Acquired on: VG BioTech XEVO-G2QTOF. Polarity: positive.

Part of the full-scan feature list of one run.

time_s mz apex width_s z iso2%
50 502.918 1.0e3 1 - -
50 464.734 7.8e2 2 - -
50 349.887 1.2e3 1 - -
50 319.875 1.1e3 1 - -
50 334.993 3.2e3 1 1 29
50 214.850 1.6e3 2 - -
50 151.952 1.1e3 1 - -
50 380.773 1.3e3 1 - -
50 265.925 1.2e3 1 - -
50 296.813 9.3e2 2 - -
50 601.776 9.1e2 1 - -
50 548.699 7.5e2 1 - -
50 251.032 1.7e4 2 1 18
50 212.852 6.5e3 3 - -
50 292.936 1.5e3 1 - -
50 235.916 6.5e2 2 - -
51 463.101 7.5e2 1 - -
51 390.914 7.3e2 1 - -
51 181.963 5.2e3 1 1 17
51 210.972 8.2e2 1 - -
51 435.057 6.6e2 1 - -
51 208.974 3.7e3 1 - -
51 213.076 1.3e4 1 1 10
51 222.989 7.8e3 1 1 14
51 196.050 2.4e3 2 - -
51 214.077 1.5e3 1 - -
51 116.071 7.4e2 2 - -
52 158.093 1.5e3 2 - -
52 243.183 7.1e2 0 - -
52 175.120 5.4e4 2 1 1
52 222.031 9.7e2 2 - -
52 104.107 7.8e3 3 - -
52 296.067 3.4e3 2 - -
52 349.009 8.8e2 1 - -
52 167.023 9.6e2 2 - -
52 185.033 5.2e3 2 1 -
52 214.846 7.4e2 1 - -
52 130.050 1.4e4 2 1 1
52 147.077 8.2e3 2 1 -
52 310.830 1.6e3 1 - -
52 174.896 3.0e3 3 - -
52 446.760 8.0e2 1 - -
52 258.111 3.3e3 3 1 -
52 184.074 1.4e3 1 - -
52 275.848 6.6e2 1 - -
52 349.004 6.5e2 1 - -
53 310.827 1.1e3 1 - -
53 189.134 8.0e2 2 - -
53 214.059 8.5e2 2 - -
54 159.077 1.2e3 2 - -
54 148.061 2.7e3 3 1 -
54 219.027 3.5e3 3 - -
55 159.074 1.1e3 1 - -
55 133.060 7.3e2 4 - -
55 127.039 1.2e3 3 - -
56 271.977 1.2e3 1 - -
56 565.003 7.1e2 1 - -
56 271.975 1.5e3 1 - -
56 265.113 1.3e3 3 1 6
56 370.173 8.9e2 1 - -
56 467.034 8.0e2 1 1 23
57 624.129 1.2e3 1 - -
57 819.187 1.0e3 1 1 -
57 234.020 2.2e4 2 1 15
57 342.133 2.9e3 2 - -
57 429.076 4.5e3 1 1 17
57 624.140 9.0e2 1 - -
57 198.061 4.3e3 3 1 -
57 586.177 1.0e3 1 1 -
57 343.118 1.7e3 2 1 -
57 576.132 1.1e3 1 - -
57 263.087 8.4e2 1 - -
57 196.064 6.0e4 3 1 -
57 391.120 2.2e4 2 1 12
58 311.128 1.4e4 2 1 8
58 576.139 1.2e3 2 - -
58 263.090 1.3e3 1 - -
58 116.071 1.1e4 3 1 1
58 553.154 2.1e3 2 1 -
58 407.116 1.3e3 1 - -
58 182.030 1.2e3 3 - -
58 141.019 8.8e2 3 - -
58 344.084 1.2e3 2 1 12
58 360.097 1.0e3 2 - -
58 633.110 9.5e2 2 - -
58 256.083 7.1e2 3 - -
58 397.055 6.9e2 1 - -
58 198.042 8.7e2 3 - -
58 261.038 7.6e2 3 - -
58 212.059 2.5e3 3 - -
58 244.093 7.5e2 1 - -
59 358.100 7.4e3 3 1 -
59 382.040 7.2e2 2 1 -
59 513.965 6.8e2 1 1 -
59 396.055 3.8e3 3 - -
59 476.011 1.9e3 3 - -
59 327.123 8.5e2 1 - -
59 332.133 7.3e2 1 - -
59 381.080 4.2e3 4 1 15
59 177.039 9.2e2 3 - -
59 302.135 1.1e3 3 - -
59 332.138 8.5e2 1 - -
59 398.052 7.0e2 2 - -
59 513.970 7.0e2 2 - -
59 127.039 8.9e2 3 - -
59 236.015 8.3e2 1 - -
59 250.016 6.9e2 3 - -
59 664.115 6.6e2 2 - -
59 196.045 3.1e3 2 - -
59 197.049 9.1e2 3 - -
59 359.102 1.6e3 3 - -
59 263.017 6.9e2 3 - -
60 332.134 7.7e2 1 1 -
60 503.148 9.2e2 4 - -
61 118.086 1.5e3 3 - -
62 198.058 6.9e2 2 - -
63 308.092 8.0e3 17 - -
63 346.048 9.6e2 3 1 19
64 310.092 6.6e2 5 - -
64 309.094 1.3e3 5 - -
64 179.049 1.1e3 9 - -
64 147.074 7.5e2 1 - -
66 263.088 9.8e2 7 - -
66 381.081 6.8e2 2 - -
72 309.098 8.2e2 1 - -
74 263.085 6.8e2 1 - -
78 118.086 1.1e3 4 - -
79 196.064 8.9e2 5 - -
79 212.059 2.1e3 4 - -
83 182.031 1.5e3 2 1 -
83 302.136 1.6e3 2 - -
83 344.084 9.6e2 2 - -
85 196.047 6.7e2 1 - -
86 169.040 7.3e2 1 - -
86 141.959 9.4e2 9 - -
86 175.119 6.9e2 4 - -
87 169.036 1.2e3 5 - -
89 310.091 1.4e3 3 - -
92 310.098 1.1e3 1 - -
92 309.094 3.9e3 7 - -
92 158.961 9.0e2 10 - -
93 308.092 2.5e4 8 - -
93 310.090 1.9e3 4 - -
93 162.022 1.2e3 6 1 -
93 233.060 1.4e3 5 - -
94 179.049 3.4e3 8 1 -
98 141.959 9.6e2 14 - -
104 411.011 7.4e2 1 1 28
104 128.053 9.1e2 2 - -
104 360.097 1.4e3 2 1 -
104 795.142 1.4e3 2 - -
104 146.064 1.3e3 2 - -
104 396.055 1.2e3 3 - -
104 196.047 1.6e4 3 1 10
104 358.100 1.1e4 2 1 -
104 132.048 7.3e2 2 - -
105 411.012 7.1e2 2 - -
105 396.053 8.5e2 1 - -
105 332.135 2.7e3 3 1 -
107 270.098 7.7e2 2 1 -
108 130.050 1.0e3 5 - -
108 136.075 9.2e2 1 - -
109 358.102 7.0e2 2 - -
109 182.082 6.7e3 3 1 -
109 165.055 3.1e3 3 - -
109 241.156 8.0e2 4 - -
109 136.076 1.6e3 3 - -
110 231.086 6.6e2 1 - -
110 247.056 6.5e2 2 - -
110 127.040 1.1e3 2 1 -
110 163.061 7.2e2 3 - -
110 470.109 1.6e3 2 1 -
110 307.083 8.8e2 3 - -
111 145.050 1.2e3 3 - -
111 241.157 7.2e2 1 - -
112 138.092 8.0e2 2 - -
112 121.065 1.8e3 3 - -
114 133.106 8.3e2 2 - -
116 372.116 1.3e3 3 - -
116 210.063 1.4e3 3 - -
118 132.102 1.4e4 3 1 -
121 180.089 1.9e3 2 1 -
122 342.142 8.0e2 2 - -
123 254.163 8.0e2 3 - -
125 124.039 1.4e3 2 - -
125 308.097 6.5e2 2 - -
126 306.102 7.2e3 2 - -
126 307.103 1.1e3 2 - -
128 538.127 1.0e3 3 - -
129 141.959 6.5e2 1 - -
131 286.139 1.1e3 3 1 -
132 209.044 1.4e3 2 1 -
132 226.072 4.4e3 3 - -
133 164.071 1.1e3 2 1 -
133 180.066 8.6e2 2 - -
133 210.076 3.0e3 2 - -
135 146.063 1.8e3 3 - -
137 138.055 1.1e3 2 - -
138 291.084 8.6e2 3 1 17
140 327.049 7.0e2 2 - -
141 131.049 1.2e3 2 - -
141 454.170 1.5e3 2 1 -
141 166.086 2.8e4 3 1 -
141 149.059 1.1e3 3 1 -
141 120.081 1.6e4 3 1 1
141 486.218 7.0e2 3 - -
142 485.214 2.0e3 3 - -
142 241.053 6.9e2 2 - -
143 240.051 4.6e3 3 - -
143 365.187 7.4e2 1 - -
144 384.116 9.7e2 2 - -
144 365.192 8.0e2 5 - -
145 158.081 2.9e3 5 1 -
146 358.090 1.4e3 5 - -
146 178.090 8.9e2 2 - -
147 127.039 1.3e3 2 1 -
147 333.059 1.4e3 2 1 -
147 231.051 1.5e3 2 - -
147 312.130 1.1e3 2 - -
148 225.076 7.1e2 2 - -
148 358.093 7.3e2 1 - -
149 220.119 2.4e3 3 - -
151 186.957 7.0e2 4 - -
151 225.076 7.2e2 1 - -
152 225.078 6.9e2 1 - -
152 192.146 6.6e2 1 - -
153 192.142 1.6e3 2 - -
153 158.962 2.0e3 22 - -
155 125.023 6.6e2 2 - -
155 392.102 1.7e3 2 - -
156 188.111 9.7e2 2 - -
156 238.094 1.1e3 2 - -
159 130.065 7.4e2 2 - -
159 186.957 6.8e2 3 - -
166 186.957 6.9e2 3 - -
170 188.071 9.6e3 2 1 2
170 205.098 4.1e3 2 - -
171 395.016 9.1e2 4 - -
171 180.051 7.2e3 3 - -
171 342.104 5.7e3 3 1 11
171 324.094 2.9e3 3 1 -
171 132.048 2.4e3 3 1 -
172 162.041 3.1e3 3 - -
172 536.129 1.1e3 2 1 26
172 182.048 8.7e2 3 - -
172 114.037 1.1e3 3 - -
172 181.055 7.3e2 2 - -
174 342.108 1.3e3 1 - -
176 191.035 7.3e2 2 - -
181 425.086 7.9e2 2 1 18
181 440.037 7.0e2 1 1 -
181 404.156 7.6e2 2 1 -
182 225.077 3.1e3 2 1 -
182 208.070 1.4e3 2 - -
182 253.113 6.6e2 1 - -
182 252.110 5.6e3 3 - -
183 414.161 3.4e3 2 - -
183 202.127 3.4e3 3 - -
183 184.116 7.1e2 2 - -
184 130.065 2.4e3 3 1 -
184 207.063 1.0e4 5 1 6
184 369.112 3.0e3 3 1 -
191 353.135 1.3e3 2 - -
191 207.067 9.8e2 1 - -
194 111.020 7.0e2 1 - -
195 741.224 5.6e3 3 - -
195 440.148 8.6e2 2 - -
195 742.227 2.2e3 2 - -
195 595.167 1.9e3 3 1 10
196 433.113 2.0e3 3 1 -
196 353.135 2.2e3 2 1 -
196 207.066 2.5e3 3 - -
198 174.113 8.9e2 2 - -
198 374.121 9.5e2 2 1 -
198 374.127 7.6e2 1 - -
199 741.223 7.0e2 2 - -
199 186.957 8.2e2 9 - -
202 175.040 1.1e3 2 - -
202 386.121 9.3e2 3 - -
202 207.066 2.0e4 3 - -
202 225.077 8.6e3 3 1 -
202 440.040 9.1e2 3 - -
202 224.069 1.1e3 3 - -
202 208.070 2.8e3 3 - -
203 425.085 1.7e3 3 - -
204 538.193 1.1e3 2 - -
205 194.068 9.2e2 2 - -
206 207.139 1.1e3 3 1 -
206 193.126 1.6e3 2 - -
206 182.063 7.0e2 2 - -
207 611.162 7.6e2 1 1 -
207 209.154 1.3e3 2 - -
208 404.154 7.2e2 2 1 -
210 400.124 1.1e3 2 - -
210 237.070 5.2e3 3 1 -
210 161.079 6.8e2 2 - -
210 399.122 3.8e3 3 - -
210 160.076 4.4e3 2 - -
210 238.076 6.7e2 1 - -
212 233.084 1.3e3 2 - -
212 354.117 1.1e3 3 - -
213 432.262 7.9e2 1 - -
213 225.149 9.1e2 2 - -
213 387.200 7.9e2 2 - -
213 207.138 6.1e3 3 1 -
213 189.128 6.4e2 3 - -
213 209.154 1.4e3 3 1 -
214 191.143 1.0e3 3 - -
214 432.259 9.6e2 1 1 -
214 209.157 8.3e2 1 - -
216 111.020 1.0e3 5 - -
217 207.063 7.0e2 1 - -
218 354.117 1.7e3 2 - -
218 207.066 2.3e3 3 1 -
219 160.076 1.6e3 2 - -
219 353.176 7.0e2 1 - -
219 353.171 9.5e2 2 - -
220 433.115 1.4e3 1 - -
221 235.181 5.0e4 3 1 2
221 209.153 1.2e3 2 1 -
221 596.171 2.2e3 3 1 -
221 433.111 1.5e3 3 1 -
221 209.155 1.1e3 2 1 -
221 595.166 6.8e3 3 - -
222 172.097 2.8e3 3 1 -
222 218.103 6.7e2 2 1 -
223 433.120 6.5e2 1 - -
224 162.055 6.8e2 2 - -
226 443.298 1.2e3 2 1 -
226 231.050 7.7e2 2 - -
228 111.020 9.0e2 2 - -
229 186.957 8.0e2 8 - -
231 799.337 7.5e2 2 1 -
231 207.138 1.4e3 2 1 -
238 579.170 9.7e3 3 1 8
238 433.112 7.4e3 3 1 -
240 225.149 2.0e3 3 - -
240 189.127 6.8e2 2 - -
240 165.127 1.2e3 3 - -
240 205.044 6.6e2 2 - -
240 207.138 4.5e3 3 - -
240 237.070 2.9e3 3 - -
240 399.122 1.7e3 2 - -
240 130.066 1.0e3 2 - -
240 160.076 2.4e3 3 - -
240 208.142 6.8e2 3 - -
244 186.957 8.0e2 5 - -
249 186.957 8.5e2 8 - -
251 111.020 8.2e2 12 - -
252 225.077 8.4e2 1 - -
253 110.020 7.3e2 2 - -
254 175.039 3.7e3 3 1 -
254 379.040 2.3e3 1 - -
254 358.114 1.0e3 2 - -
254 1075.177 7.1e2 1 - -
255 207.066 5.7e4 3 1 -
255 679.150 6.6e2 1 - -
255 379.043 2.6e3 2 - -
255 647.124 5.4e3 5 1 9
255 340.079 4.9e3 3 - -
255 323.076 1.5e3 2 - -
255 719.122 6.5e2 3 - -
255 225.076 4.0e3 3 1 -
255 182.191 9.5e3 3 1 2
255 209.071 1.1e3 3 1 -
255 698.190 7.6e2 2 - -
255 517.134 9.7e2 2 - -
256 325.055 1.5e3 3 - -
256 341.085 1.9e3 3 - -
256 383.112 7.6e2 1 - -
256 679.153 7.2e2 1 - -
257 469.181 1.3e3 3 - -
257 239.092 1.4e3 2 1 -
257 436.185 8.7e2 1 - -
257 457.111 9.4e2 2 1 -
258 110.020 8.4e2 1 - -
259 335.161 1.2e3 3 - -
259 735.092 7.4e2 2 - -
259 358.114 2.7e3 2 - -
259 353.171 1.2e3 2 1 -
259 435.025 1.1e3 2 - -
259 209.070 7.0e2 2 - -
259 363.070 6.8e2 2 - -
260 379.043 2.8e3 3 1 11
260 735.084 7.2e2 2 - -
260 341.086 1.3e3 3 - -
260 339.073 6.4e2 2 - -
260 209.072 6.6e2 2 - -
261 186.957 7.4e2 6 - -
263 186.955 7.1e2 1 - -
264 114.037 1.1e3 2 - -
265 178.036 1.7e3 2 1 14
266 217.108 8.0e2 3 - -
266 111.020 8.5e2 2 - -
267 335.061 8.8e2 3 - -
268 207.139 8.8e2 2 - -
268 191.143 1.2e3 2 1 -
270 237.113 1.2e3 2 - -
270 207.064 7.0e2 2 - -
270 110.020 9.1e2 8 - -
